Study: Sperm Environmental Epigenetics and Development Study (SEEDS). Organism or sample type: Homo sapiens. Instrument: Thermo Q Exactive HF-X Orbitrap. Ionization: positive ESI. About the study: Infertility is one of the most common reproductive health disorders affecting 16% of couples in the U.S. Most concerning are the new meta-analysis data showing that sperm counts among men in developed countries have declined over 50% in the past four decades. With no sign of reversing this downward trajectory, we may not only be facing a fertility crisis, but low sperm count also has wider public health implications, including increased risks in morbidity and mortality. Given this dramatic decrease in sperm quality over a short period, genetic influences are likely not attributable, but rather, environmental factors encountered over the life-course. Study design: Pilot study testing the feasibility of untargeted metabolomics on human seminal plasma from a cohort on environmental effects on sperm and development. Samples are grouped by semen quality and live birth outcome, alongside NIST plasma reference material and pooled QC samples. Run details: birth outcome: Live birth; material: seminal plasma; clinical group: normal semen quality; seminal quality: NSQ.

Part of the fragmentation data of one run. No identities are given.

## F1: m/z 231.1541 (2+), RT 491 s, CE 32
55.054:17 84.081:56 84.960:19 86.096:22 93.070:17 105.034:12 130.087:15 131.087:13 132.079:15 144.110:40 145.090:12 152.094:46 159.014:16 165.113:14 166.101:17 170.915:17 173.112:18 183.912:27 185.006:23 187.022:13 187.108:16 188.923:12 198.985:25 199.022:53 200.153:59 201.133:17 203.016:32 204.140:14 209.146:41 213.142:21 216.924:25 217.033:89 222.149:100 222.650:26 302.805:18 382.269:19

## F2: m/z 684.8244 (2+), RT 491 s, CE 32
101.071:2 102.055:7 110.072:5 129.102:3 130.050:6 136.077:2 147.077:4 181.062:2 227.066:5 243.138:2 356.108:8 378.092:3 441.197:4 469.196:8 491.182:2 525.234:2 527.258:2 529.269:2 582.277:4 603.284:2 611.792:2 640.336:2 642.319:2 671.278:2 676.316:5 676.814:3 684.825:100 688.301:9 689.306:2 770.354:2 787.371:11 788.380:3 883.421:2 900.455:6 901.461:2 1108.531:3

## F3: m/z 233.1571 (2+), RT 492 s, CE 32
55.055:7 70.066:11 71.086:13 72.081:8 81.034:10 84.960:20 99.081:13 114.103:30 131.086:10 132.080:15 132.581:13 145.589:8 152.095:29 152.597:54 153.102:32 155.039:30 166.592:22 167.100:14 171.007:8 173.048:66 175.120:17 183.034:8 183.112:11 187.002:12 189.017:16 191.059:16 200.643:12 201.047:100 202.642:17 205.011:30 209.648:73 210.151:8 219.023:51 223.644:22 224.152:13 233.161:29

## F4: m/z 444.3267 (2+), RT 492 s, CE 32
70.065:5 81.070:11 84.081:24 86.097:5 98.096:6 99.080:5 109.116:4 110.072:10 112.112:43 129.102:4 129.140:12 302.819:6 329.085:4 347.102:4 381.768:4 390.793:5 399.793:6 400.252:13 408.308:5 408.801:12 412.119:14 417.310:12 417.811:11 418.315:4 426.320:29 426.816:23 428.135:10 430.128:12 434.816:5 435.323:100 435.826:42 444.329:31 668.728:4 680.452:4 759.488:4

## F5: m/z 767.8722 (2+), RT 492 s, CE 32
110.072:100 120.081:23 129.102:84 130.050:34 136.076:67 145.097:44 147.077:39 195.078:20 209.092:23 212.103:39 223.108:64 226.121:41 243.145:37 244.093:37 245.077:25 251.102:39 256.134:48 261.119:27 310.104:23 358.162:24 371.156:47 389.209:34 500.197:69 503.246:43 544.186:31 613.288:72 649.284:23 657.273:24 666.321:69 726.366:44 748.371:31 765.397:46 825.425:29 868.444:21 878.480:38 906.133:40

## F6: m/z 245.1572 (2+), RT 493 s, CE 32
54.182:10 69.091:9 70.065:81 81.069:12 84.960:23 86.096:34 98.059:15 113.034:50 120.081:92 154.075:16 183.912:100 185.133:23 185.544:9 185.926:13 197.462:11 199.024:13 199.944:29 201.867:12 201.922:19 202.874:23 203.880:13 203.940:15 212.946:16 213.043:19 213.111:12 213.959:39 217.855:14 217.954:56 218.869:33 220.884:32 227.145:28 231.052:28 231.968:27 236.154:25 435.693:12

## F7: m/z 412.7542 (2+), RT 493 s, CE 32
70.065:36 74.060:80 79.117:21 84.044:45 84.081:25 86.096:54 110.071:27 132.102:25 172.030:28 203.102:78 204.100:20 231.096:49 301.141:77 329.080:48 342.154:21 347.097:41 394.242:28 403.748:24 412.753:42 430.129:100 594.404:87 595.412:24 723.441:29

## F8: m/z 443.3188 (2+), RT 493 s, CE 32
70.066:24 74.109:23 81.070:38 84.081:100 86.097:60 96.323:22 110.072:63 110.096:25 111.056:30 112.112:70 115.051:30 116.072:34 129.103:80 144.546:23 206.162:22 216.099:29 261.176:30 412.118:52 416.792:31 422.739:28 425.215:56 430.131:66 434.310:80 434.819:59 543.824:47 544.318:41 719.212:26 739.259:30

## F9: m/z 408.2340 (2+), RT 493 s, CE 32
72.081:17 84.044:21 86.096:100 101.071:12 128.035:16 129.066:6 132.102:31 145.061:3 162.130:3 171.113:6 197.128:3 198.088:4 201.099:3 213.113:5 216.099:3 228.135:5 240.100:4 245.187:6 286.144:6 318.245:4 319.247:5 336.253:37 337.256:53 390.223:6 390.324:8 391.304:31 408.232:31 443.228:5 460.256:5 571.272:7

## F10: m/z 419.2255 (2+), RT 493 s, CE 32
86.096:100 87.100:4 132.102:10 143.119:5 171.113:10 297.132:4 324.127:3 339.680:8 452.186:5 498.192:6 565.269:6 593.266:8 611.277:6 667.339:9 678.354:3 706.345:5 724.361:23 725.358:6

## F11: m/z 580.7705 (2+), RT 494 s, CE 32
86.097:6 87.055:4 110.072:6 112.087:3 113.071:4 120.081:100 121.084:6 183.149:6 249.124:13 255.108:6 267.134:24 320.644:10 342.638:4 355.177:5 369.169:15 369.674:4 391.164:8 411.714:14 412.216:5 425.707:4 526.237:10 549.771:11 550.270:5 612.287:8 623.251:6 640.281:53 641.283:12 684.272:12 822.421:13 823.417:5 850.416:28 851.423:10 894.421:4

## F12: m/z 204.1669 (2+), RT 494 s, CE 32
55.054:12 72.081:12 76.023:7 84.044:12 84.959:14 85.028:10 95.085:7 113.115:9 124.112:25 125.962:14 126.055:60 127.036:6 129.137:11 130.143:28 134.060:12 138.055:12 143.972:18 144.065:14 156.959:8 157.952:11 158.118:22 161.981:6 162.076:8 172.988:17 175.962:21 181.165:100 181.666:14 186.076:8 186.157:18 186.657:9 189.974:29 190.997:59 195.162:45 216.206:8 277.228:10 317.260:9

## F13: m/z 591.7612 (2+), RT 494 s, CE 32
86.097:3 110.071:4 120.081:8 392.115:4 519.244:8 519.742:4 538.769:4 548.246:5 569.767:100 570.267:50 645.226:3

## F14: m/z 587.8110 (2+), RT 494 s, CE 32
84.044:8 84.081:20 86.096:11 102.056:2 110.071:18 120.081:19 129.102:16 130.087:5 147.113:8 186.091:3 187.147:2 201.125:5 231.113:13 235.120:5 315.192:5 332.191:4 441.241:2 442.267:5 458.761:5 460.278:9 461.274:2 465.228:2 511.738:2 545.301:2 567.308:4 578.816:2 579.310:5 585.321:4 587.812:100 797.430:2 820.455:2 824.398:3 843.411:3 917.479:2 1029.531:2 1046.509:2

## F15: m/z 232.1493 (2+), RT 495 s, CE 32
70.065:14 71.085:14 81.033:20 84.044:25 85.029:45 100.112:12 114.102:43 120.081:25 121.084:45 130.100:13 131.085:13 132.079:26 143.070:32 145.087:15 152.095:100 152.596:13 155.039:13 166.091:49 173.051:15 173.081:14 174.127:15 175.094:14 182.105:23 183.912:73 187.095:26 199.943:27 201.044:25 201.923:11 202.139:16 209.147:80 209.647:21 214.148:15 217.953:27 219.027:27 223.147:31 223.644:12

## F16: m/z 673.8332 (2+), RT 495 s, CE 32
101.071:25 110.072:100 120.081:37 129.102:47 136.076:33 147.076:18 157.097:10 201.126:14 229.117:10 284.546:9 302.789:12 469.202:16 639.358:11 667.353:11 667.654:12

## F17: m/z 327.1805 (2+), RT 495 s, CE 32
95.049:3 107.049:14 110.072:11 119.049:19 123.044:29 147.044:19 160.087:3 165.055:23 222.158:5 272.172:5 281.176:34 281.677:9 295.174:4 304.178:100 304.679:31 316.227:5 327.181:93 334.238:25 335.239:4 443.303:7 489.308:4

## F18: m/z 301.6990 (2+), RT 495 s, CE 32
83.061:4 84.081:2 93.045:4 110.071:77 111.074:3 156.077:6 256.186:4 278.697:4 292.695:6 293.194:3 301.699:100 336.252:7 419.328:6 420.312:17 421.317:4 465.333:27 466.334:7

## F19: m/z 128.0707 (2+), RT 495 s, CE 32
51.940:4 55.054:7 57.045:8 82.065:100 86.059:7 96.937:7 97.003:6 100.076:22 110.059:3 113.019:19 114.948:4 115.015:85 128.070:92 132.959:6 133.025:9

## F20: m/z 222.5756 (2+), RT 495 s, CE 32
84.044:22 128.037:5 172.029:4 190.039:4 206.562:3 207.031:7 215.568:7 225.043:100 227.022:10

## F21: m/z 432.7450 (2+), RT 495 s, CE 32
60.045:5 84.044:12 84.081:17 86.096:12 87.056:8 101.071:22 102.055:5 120.081:37 129.070:5 129.102:53 132.101:5 144.082:7 162.091:13 196.145:9 197.129:7 207.113:100 208.115:7 214.154:7 235.108:16 240.135:19 258.145:3 260.197:16 306.690:7 315.695:3 363.164:5 371.233:5 388.246:10 389.236:10 502.328:8 612.368:4 613.360:9 630.384:12

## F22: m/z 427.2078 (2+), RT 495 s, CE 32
72.203:4 86.096:27 88.039:5 105.070:4 128.035:34 129.038:9 215.628:5 227.092:13 291.122:19 291.616:7 298.193:5 302.811:4 305.120:16 314.124:30 314.625:8 316.199:17 330.046:5 331.038:11 333.225:5 334.210:9 337.071:5 345.218:5 347.662:18 361.662:10 362.163:5 370.665:47 371.168:13 373.218:6 391.230:16 408.241:5 409.242:83 418.692:5 427.207:100 438.990:5 671.180:6

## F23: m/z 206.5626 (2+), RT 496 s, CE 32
67.935:5 83.930:11 84.045:6 84.938:5 84.960:9 100.991:4 101.941:4 102.948:12 116.053:11 119.951:6 127.956:52 128.958:5 128.987:4 130.944:5 132.960:3 141.936:15 144.959:12 145.967:73 146.969:11 146.997:7 159.946:40 160.948:3 163.977:27 164.980:3 165.008:5 173.961:12 174.992:8 177.956:86 178.957:12 181.989:3 191.972:100 192.969:16 193.008:4

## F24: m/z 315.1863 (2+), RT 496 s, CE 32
91.054:7 93.070:10 95.085:8 110.072:73 129.070:7 131.085:8 143.087:8 145.065:7 145.101:10 155.087:8 156.077:39 157.103:7 159.118:14 171.082:7 171.116:7 181.102:7 185.097:10 185.133:9 187.111:9 195.117:7 199.111:7 201.129:14 213.129:15 231.140:11 261.164:8 269.186:12 275.125:22 279.176:17 283.182:14 291.231:7 292.187:10 297.181:77 301.061:21 306.181:100 306.682:40 428.288:10

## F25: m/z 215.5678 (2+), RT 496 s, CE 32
70.065:19 84.045:100 84.081:40 84.960:39 89.079:12 90.947:20 99.080:50 101.482:13 119.032:17 128.036:37 168.925:44 172.028:23 177.127:16 182.903:47 182.941:57 184.913:18 185.903:31 186.934:35 187.028:25 188.024:32 190.042:18 200.951:42 201.042:19 206.561:16 215.568:19 255.059:15 301.085:15

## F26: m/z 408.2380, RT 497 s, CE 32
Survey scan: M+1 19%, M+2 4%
67.054:2 81.070:5 82.029:11 85.065:2 86.096:6 93.070:3 95.086:3 99.081:2 100.038:4 102.054:3 105.070:2 107.085:2 117.069:3 119.085:4 128.034:60 131.086:2 133.102:4 143.085:3 145.101:4 159.117:3 166.087:2 169.101:2 173.096:2 175.112:2 182.083:2 185.133:2 225.164:3 243.174:4 261.188:4 271.169:3 292.157:3 372.216:9 390.228:25 408.235:100

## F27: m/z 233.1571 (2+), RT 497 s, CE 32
55.055:7 70.065:7 83.086:6 84.960:21 91.055:6 99.080:15 114.102:18 131.086:15 145.103:7 153.102:88 153.127:7 153.605:16 155.038:26 160.109:7 167.100:31 167.604:8 171.009:9 173.048:73 175.120:14 183.113:17 183.615:7 187.001:12 189.017:17 191.060:12 201.008:10 201.047:100 201.100:11 202.983:6 205.011:24 210.154:8 215.107:8 215.147:8 219.022:56 224.152:25 302.784:9 462.454:6

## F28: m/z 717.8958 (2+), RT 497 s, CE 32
101.072:11 102.055:8 110.071:37 129.102:26 131.118:12 136.076:100 147.113:11 185.165:15 203.103:8 226.119:9 231.099:13 235.144:93 236.147:7 242.150:19 244.130:8 259.092:10 261.156:24 263.139:60 360.138:11 360.225:21 376.224:9 459.301:11 473.223:8 577.810:10 586.828:13 587.323:7 708.876:9 709.376:7 713.604:7 830.453:10 913.959:11 931.514:32 932.510:9 1059.550:15 1172.660:29 1173.623:9

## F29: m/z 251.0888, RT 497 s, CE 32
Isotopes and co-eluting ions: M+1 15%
84.044:17 98.984:11 137.062:7 158.963:8 174.954:12 188.969:54 192.965:9 206.980:79 218.980:41 220.998:12 236.991:59 251.087:100

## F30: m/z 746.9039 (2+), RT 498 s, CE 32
110.071:5 116.071:27 120.081:14 129.066:2 129.102:31 130.050:5 147.077:5 162.092:3 185.167:3 186.124:8 196.145:2 197.129:3 207.113:26 214.154:3 217.081:3 231.113:4 234.108:9 235.107:8 240.136:5 276.135:2 362.205:2 363.166:9 371.225:2 374.170:6 419.224:6 476.251:3 548.269:4 629.858:2 647.337:2 673.872:4 737.906:3 738.399:2 746.907:100 846.479:3 888.520:3 1017.565:3

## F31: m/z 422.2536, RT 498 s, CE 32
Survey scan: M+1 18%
70.065:18 81.070:6 84.080:3 85.064:3 86.096:9 91.054:3 93.069:3 95.085:3 96.044:18 105.069:2 114.056:5 116.071:3 117.070:3 119.086:4 121.102:2 129.103:5 131.085:3 133.101:2 142.050:51 145.102:3 159.117:4 161.096:2 169.102:2 185.133:2 196.097:3 215.139:2 225.164:3 243.175:3 261.182:4 295.178:2 306.162:4 307.209:3 376.248:2 386.234:6 404.243:24 422.257:100

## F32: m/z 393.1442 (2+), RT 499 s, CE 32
70.065:17 116.071:100 117.074:4 120.081:6 172.029:4 231.114:6 303.103:3 329.080:14 347.092:7 412.118:32 413.121:4 430.129:25 431.133:3

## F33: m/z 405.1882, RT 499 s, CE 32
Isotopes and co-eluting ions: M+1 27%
70.065:8 72.080:10 116.071:8 161.118:10 229.132:6 234.148:15 334.237:10 388.283:15 397.164:6 405.188:100

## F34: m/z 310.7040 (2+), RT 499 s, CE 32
50.982:15 70.065:15 72.937:14 77.298:11 84.081:30 102.306:13 102.948:16 110.072:29 128.966:17 155.228:13 165.055:14 190.873:14 206.867:15 208.882:19 218.867:21 263.901:19 264.872:17 266.164:15 284.880:28 296.918:51 301.699:27 310.705:100 459.583:13

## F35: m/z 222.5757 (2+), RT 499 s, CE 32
84.044:52 116.071:5 119.031:9 120.081:5 128.036:11 137.049:4 154.017:3 172.028:14 190.039:6 192.565:3 206.563:8 207.031:12 209.012:4 215.568:17 216.068:3 225.043:100 227.022:9 285.091:3 303.103:5 329.082:8 347.090:4

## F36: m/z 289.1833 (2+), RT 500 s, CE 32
67.054:5 81.070:2 84.081:49 85.064:4 110.071:3 117.069:3 129.070:2 131.086:5 143.085:3 145.101:2 157.102:3 169.100:4 171.117:5 185.132:2 200.154:3 211.148:4 225.162:3 231.138:9 243.177:13 243.679:3 251.532:3 253.159:3 266.181:23 266.681:8 271.170:13 271.665:3 280.178:18 280.678:8 289.183:100 316.227:7 334.236:7 385.247:3 413.242:5 430.267:5 431.260:6 449.264:8

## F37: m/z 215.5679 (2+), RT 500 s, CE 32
55.779:7 56.942:8 84.044:100 84.081:20 84.960:22 90.948:11 99.081:32 116.071:13 119.032:15 120.081:11 127.124:7 128.037:17 128.962:8 145.066:8 157.056:8 168.926:28 172.029:20 173.100:8 173.136:8 182.903:24 182.941:24 184.913:9 185.904:19 186.937:10 187.027:11 188.024:18 190.038:11 200.951:23 204.935:7 206.565:10 215.569:29 260.466:7 292.080:10 302.788:8 329.082:9 347.095:11

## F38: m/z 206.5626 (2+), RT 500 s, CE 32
67.935:4 83.930:9 84.044:11 84.938:5 84.960:9 96.939:3 100.992:3 101.940:4 102.949:9 114.950:4 116.052:12 119.951:6 127.956:43 128.957:6 130.944:4 132.959:3 141.935:14 144.959:16 145.967:77 145.993:4 146.967:12 146.996:8 159.946:37 159.977:4 160.948:5 163.977:32 164.978:4 165.007:4 173.960:12 174.990:8 177.957:94 178.956:12 190.039:3 191.932:4 191.972:100 192.970:16

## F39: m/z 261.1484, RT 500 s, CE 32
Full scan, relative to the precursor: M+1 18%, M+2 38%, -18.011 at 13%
69.070:10 81.070:4 93.070:11 105.070:6 107.086:4 109.065:6 111.081:4 119.085:5 121.065:11 131.086:6 133.065:4 133.101:4 135.081:19 137.060:16 143.086:4 145.065:6 145.101:4 147.081:7 149.060:7 151.075:9 157.101:6 159.081:7 159.117:13 161.096:7 163.075:38 165.091:13 173.096:6 173.133:12 175.112:6 183.117:5 201.127:19 215.143:11 219.138:8 233.154:29 243.138:28 261.147:100

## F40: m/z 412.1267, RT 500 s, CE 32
56.965:6 84.044:4 110.072:4 121.991:8 124.007:4 136.007:5 140.002:12 154.017:16 161.027:4 167.013:7 172.028:50 184.028:11 185.024:4 190.039:22 214.055:8 232.065:8 236.071:4 255.065:5 258.080:7 269.059:12 271.074:6 274.073:11 276.093:7 285.090:20 287.068:4 292.084:13 297.054:16 301.085:18 303.102:32 315.065:15 319.097:20 320.081:9 329.081:100 347.091:68 368.131:6 396.157:4
